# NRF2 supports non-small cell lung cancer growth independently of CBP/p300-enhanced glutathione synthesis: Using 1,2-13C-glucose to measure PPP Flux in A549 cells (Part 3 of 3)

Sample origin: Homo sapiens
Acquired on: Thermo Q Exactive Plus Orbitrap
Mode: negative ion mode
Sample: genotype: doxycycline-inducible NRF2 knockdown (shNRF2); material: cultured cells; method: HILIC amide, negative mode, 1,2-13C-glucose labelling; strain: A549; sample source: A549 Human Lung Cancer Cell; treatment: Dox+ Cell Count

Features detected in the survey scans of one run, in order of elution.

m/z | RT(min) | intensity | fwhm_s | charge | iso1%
273.110 | 3.91 | 3.4e5 | 2 | - | -
117.068 | 3.91 | 3.0e5 | 3 | - | -
482.932 | 3.91 | 2.8e5 | 2 | - | -
163.051 | 3.92 | 4.2e6 | 3 | - | -
124.065 | 3.92 | 3.5e6 | 2 | 1 | 7
73.019 | 3.92 | 2.4e6 | 3 | - | -
71.013 | 3.92 | 2.3e6 | 2 | - | -
145.041 | 3.92 | 2.2e6 | 2 | - | -
101.023 | 3.92 | 2.2e6 | 2 | - | -
232.105 | 3.92 | 1.9e6 | 2 | - | -
185.093 | 3.92 | 1.8e6 | 2 | - | -
179.055 | 3.92 | 1.7e6 | 3 | - | -
103.030 | 3.92 | 1.7e6 | 6 | - | -
93.048 | 3.92 | 1.5e6 | 2 | - | -
92.042 | 3.92 | 1.4e6 | 2 | - | -
73.025 | 3.92 | 1.3e6 | 2 | - | -
167.082 | 3.92 | 1.3e6 | 2 | - | -
91.036 | 3.92 | 1.2e6 | 2 | - | -
72.019 | 3.92 | 8.9e5 | 2 | - | -
241.084 | 3.92 | 8.6e5 | 4 | - | -
133.041 | 3.92 | 8.5e5 | 3 | - | -
184.058 | 3.92 | 7.5e5 | 2 | - | -
74.031 | 3.92 | 7.3e5 | 2 | - | -
168.089 | 3.92 | 6.6e5 | 2 | - | -
105.048 | 3.92 | 6.5e5 | 2 | - | -
86.032 | 3.92 | 6.0e5 | 2 | - | -
123.059 | 3.92 | 5.7e5 | 2 | - | -
417.939 | 3.92 | 5.4e5 | 1 | - | -
87.035 | 3.92 | 5.1e5 | 2 | - | -
113.023 | 3.92 | 5.1e5 | 3 | - | -
166.076 | 3.92 | 5.1e5 | 2 | - | -
132.037 | 3.92 | 4.8e5 | 1 | - | -
148.065 | 3.92 | 4.7e5 | 1 | - | -
130.930 | 3.92 | 4.3e5 | 2 | - | -
102.027 | 3.92 | 4.3e5 | 2 | - | -
147.059 | 3.92 | 4.3e5 | 1 | - | -
72.016 | 3.92 | 4.2e5 | 2 | - | -
90.029 | 3.92 | 3.7e5 | 2 | - | -
283.077 | 3.92 | 3.4e5 | 2 | - | -
270.103 | 3.92 | 3.4e5 | 1 | - | -
150.048 | 3.92 | 3.1e5 | 1 | - | -
61.025 | 3.92 | 1.6e6 | 2 | - | -
198.074 | 3.92 | 1.6e6 | 2 | - | -
264.028 | 3.92 | 1.4e6 | 3 | 1 | 12
246.121 | 3.92 | 9.6e5 | 2 | - | -
104.042 | 3.92 | 5.4e5 | 2 | - | -
262.070 | 3.92 | 4.3e5 | 1 | - | -
184.087 | 3.92 | 2.9e5 | 2 | - | -
316.000 | 3.92 | 3.5e5 | 3 | - | -
265.075 | 3.92 | 3.2e5 | 2 | - | -
278.044 | 3.93 | 3.0e6 | 3 | - | -
200.032 | 3.93 | 2.3e6 | 3 | - | -
218.022 | 3.93 | 1.0e6 | 3 | - | -
156.981 | 3.93 | 8.4e5 | 4 | - | -
115.058 | 3.93 | 1.5e6 | 1 | 1 | 15
301.163 | 3.93 | 3.8e5 | 2 | - | -
157.052 | 3.94 | 1.2e6 | 4 | - | -
156.925 | 3.94 | 7.4e5 | 1 | - | -
376.021 | 3.94 | 4.9e5 | 3 | - | -
410.003 | 3.94 | 4.0e5 | 6 | - | -
269.091 | 3.94 | 3.2e5 | 2 | - | -
227.201 | 3.94 | 3.0e5 | 5 | - | -
196.059 | 3.94 | 9.0e5 | 3 | - | -
143.029 | 3.94 | 4.6e5 | 3 | - | -
228.064 | 3.94 | 3.0e5 | 8 | - | -
267.075 | 3.94 | 2.8e5 | 2 | - | -
296.126 | 3.95 | 4.0e5 | 4 | - | -
156.978 | 3.95 | 3.8e5 | 7 | - | -
198.017 | 3.95 | 3.2e6 | 3 | 1 | 12
156.983 | 3.95 | 1.7e6 | 3 | - | -
407.987 | 3.95 | 1.6e6 | 3 | - | -
505.964 | 3.95 | 1.1e6 | 3 | 1 | 17
393.972 | 3.95 | 8.3e5 | 3 | - | -
310.010 | 3.95 | 8.2e5 | 3 | - | -
409.985 | 3.95 | 3.4e5 | 3 | - | -
226.936 | 3.96 | 9.1e5 | 7 | - | -
491.949 | 3.96 | 5.9e5 | 3 | - | -
408.875 | 3.96 | 4.5e5 | 6 | - | -
589.926 | 3.96 | 3.1e5 | 3 | - | -
522.866 | 3.97 | 4.9e5 | 6 | - | -
603.942 | 3.97 | 4.4e5 | 3 | - | -
119.034 | 3.97 | 1.7e6 | 3 | - | -
97.976 | 3.97 | 2.8e5 | 7 | - | -
324.914 | 3.98 | 3.6e6 | 6 | - | -
422.891 | 3.98 | 3.1e6 | 6 | 1 | 11
256.966 | 3.98 | 2.4e6 | 6 | - | -
101.023 | 3.98 | 1.6e6 | 4 | - | -
520.868 | 3.98 | 1.3e6 | 6 | - | -
117.048 | 3.98 | 9.0e5 | 2 | - | -
507.962 | 3.98 | 3.5e5 | 3 | - | -
187.001 | 3.98 | 3.1e5 | 7 | - | -
341.931 | 3.98 | 2.9e5 | 5 | - | -
618.845 | 3.98 | 7.8e5 | 5 | - | -
310.898 | 3.98 | 5.0e5 | 6 | - | -
716.822 | 3.98 | 2.9e5 | 5 | - | -
326.912 | 3.99 | 7.8e5 | 6 | - | -
92.042 | 3.99 | 5.7e5 | 3 | - | -
118.930 | 3.99 | 4.7e5 | 7 | - | -
134.942 | 3.99 | 4.3e5 | 7 | - | -
60.990 | 3.99 | 3.6e5 | 3 | - | -
534.884 | 3.99 | 5.0e6 | 6 | 1 | 13
646.877 | 3.99 | 3.3e6 | 5 | 1 | 18
632.861 | 3.99 | 2.2e6 | 5 | 1 | 19
437.910 | 3.99 | 1.2e6 | 6 | - | -
424.889 | 3.99 | 8.1e5 | 6 | - | -
454.918 | 3.99 | 6.5e5 | 6 | - | -
552.896 | 3.99 | 6.0e5 | 4 | - | -
356.941 | 3.99 | 5.4e5 | 6 | - | -
732.836 | 3.99 | 4.5e5 | 3 | - | -
620.843 | 3.99 | 3.8e5 | 5 | - | -
344.098 | 3.99 | 3.6e5 | 6 | - | -
325.917 | 3.99 | 2.9e5 | 5 | - | -
438.904 | 4.00 | 3.1e6 | 6 | 1 | 10
255.971 | 4.00 | 1.2e6 | 6 | 1 | 19
744.854 | 4.00 | 1.0e6 | 4 | 1 | 20
139.975 | 4.00 | 9.2e5 | 6 | - | -
242.950 | 4.00 | 8.9e5 | 6 | - | -
630.903 | 4.00 | 5.9e5 | 5 | - | -
130.086 | 4.01 | 4.0e6 | 3 | - | -
132.945 | 4.01 | 1.4e6 | 7 | - | -
730.838 | 4.01 | 6.2e5 | 6 | - | -
650.874 | 4.01 | 3.2e5 | 5 | - | -
342.925 | 4.01 | 3.1e5 | 5 | - | -
145.976 | 4.01 | 2.9e5 | 6 | - | -
142.969 | 4.02 | 4.8e5 | 5 | - | -
538.880 | 4.02 | 3.2e5 | 5 | - | -
532.925 | 4.03 | 1.1e6 | 6 | - | -
518.910 | 4.03 | 7.0e5 | 6 | 1 | 28
187.097 | 4.03 | 2.9e5 | 3 | - | -
156.925 | 4.03 | 1.3e6 | 3 | - | -
434.948 | 4.03 | 2.6e6 | 8 | 1 | 15
420.933 | 4.03 | 1.3e6 | 9 | 1 | 11
224.978 | 4.03 | 7.5e5 | 8 | - | -
616.887 | 4.03 | 3.8e5 | 7 | - | -
406.917 | 4.03 | 3.6e5 | 9 | - | -
61.017 | 4.04 | 4.3e6 | 4 | - | -
322.955 | 4.04 | 1.5e6 | 9 | - | -
156.927 | 4.05 | 1.3e6 | 2 | - | -
142.980 | 4.05 | 3.4e5 | 3 | - | -
324.954 | 4.05 | 2.9e5 | 4 | - | -
336.971 | 4.05 | 3.4e6 | 8 | 1 | 9
238.994 | 4.05 | 2.1e6 | 10 | 1 | 11
157.055 | 4.05 | 6.0e5 | 2 | - | -
310.956 | 4.05 | 3.2e5 | 6 | - | -
308.940 | 4.05 | 3.1e5 | 5 | - | -
114.935 | 4.06 | 9.9e5 | 2 | - | -
61.017 | 4.06 | 4.4e6 | 2 | - | -
418.974 | 4.07 | 4.4e5 | 3 | - | -
130.086 | 4.07 | 4.4e6 | 5 | - | -
73.028 | 4.07 | 4.5e5 | 20 | - | -
114.935 | 4.08 | 1.5e6 | 3 | - | -
196.059 | 4.08 | 3.8e5 | 4 | - | -
89.023 | 4.08 | 3.9e6 | 2 | - | -
180.033 | 4.08 | 1.1e6 | 3 | - | -
404.959 | 4.08 | 3.1e5 | 3 | - | -
267.091 | 4.08 | 3.1e5 | 10 | - | -
182.056 | 4.09 | 6.9e5 | 2 | - | -
221.030 | 4.09 | 5.1e5 | 6 | - | -
139.050 | 4.09 | 3.8e5 | 2 | - | -
233.007 | 4.09 | 3.6e5 | 4 | - | -
265.075 | 4.09 | 3.2e5 | 9 | - | -
168.989 | 4.09 | 3.3e6 | 2 | - | -
181.028 | 4.09 | 2.0e6 | 2 | 1 | 6
181.071 | 4.09 | 1.2e6 | 4 | 1 | 8
116.933 | 4.09 | 7.5e5 | 7 | - | -
263.097 | 4.09 | 4.6e5 | 3 | - | -
157.053 | 4.09 | 3.1e5 | 1 | - | -
183.078 | 4.10 | 3.5e6 | 4 | - | -
135.023 | 4.10 | 4.5e5 | 4 | - | -
157.086 | 4.10 | 3.9e5 | 11 | - | -
141.010 | 4.10 | 3.6e5 | 5 | - | -
112.984 | 4.10 | 2.3e6 | 6 | 1 | 3
218.991 | 4.10 | 4.1e5 | 3 | - | -
159.040 | 4.10 | 3.3e5 | 2 | - | -
75.008 | 4.11 | 9.9e5 | 2 | - | -
196.036 | 4.11 | 4.2e5 | 4 | - | -
135.970 | 4.11 | 4.0e5 | 5 | - | -
203.017 | 4.11 | 2.8e6 | 4 | 1 | 6
119.016 | 4.11 | 1.5e6 | 6 | - | -
102.055 | 4.11 | 1.4e6 | 1 | - | -
195.033 | 4.11 | 1.3e6 | 5 | - | -
125.017 | 4.11 | 8.4e5 | 2 | - | -
119.034 | 4.11 | 6.7e5 | 5 | - | -
105.018 | 4.11 | 5.7e5 | 5 | - | -
217.003 | 4.11 | 4.3e5 | 10 | - | -
128.034 | 4.11 | 4.2e5 | 7 | - | -
141.070 | 4.11 | 3.6e5 | 4 | - | -
89.023 | 4.12 | 4.6e6 | 3 | - | -
168.989 | 4.12 | 4.5e6 | 4 | - | -
87.008 | 4.12 | 4.1e5 | 5 | - | -
196.994 | 4.12 | 4.1e5 | 4 | - | -
94.979 | 4.12 | 3.7e5 | 6 | - | -
297.280 | 4.12 | 3.2e5 | 11 | - | -
212.979 | 4.12 | 1.4e6 | 6 | - | -
75.008 | 4.12 | 1.2e6 | 3 | 1 | 6
283.264 | 4.12 | 8.1e5 | 14 | - | -
117.018 | 4.12 | 4.8e5 | 4 | - | -
114.935 | 4.13 | 1.5e6 | 3 | 1 | 4
61.987 | 4.13 | 1.0e6 | 4 | - | -
138.039 | 4.13 | 9.7e5 | 4 | - | -
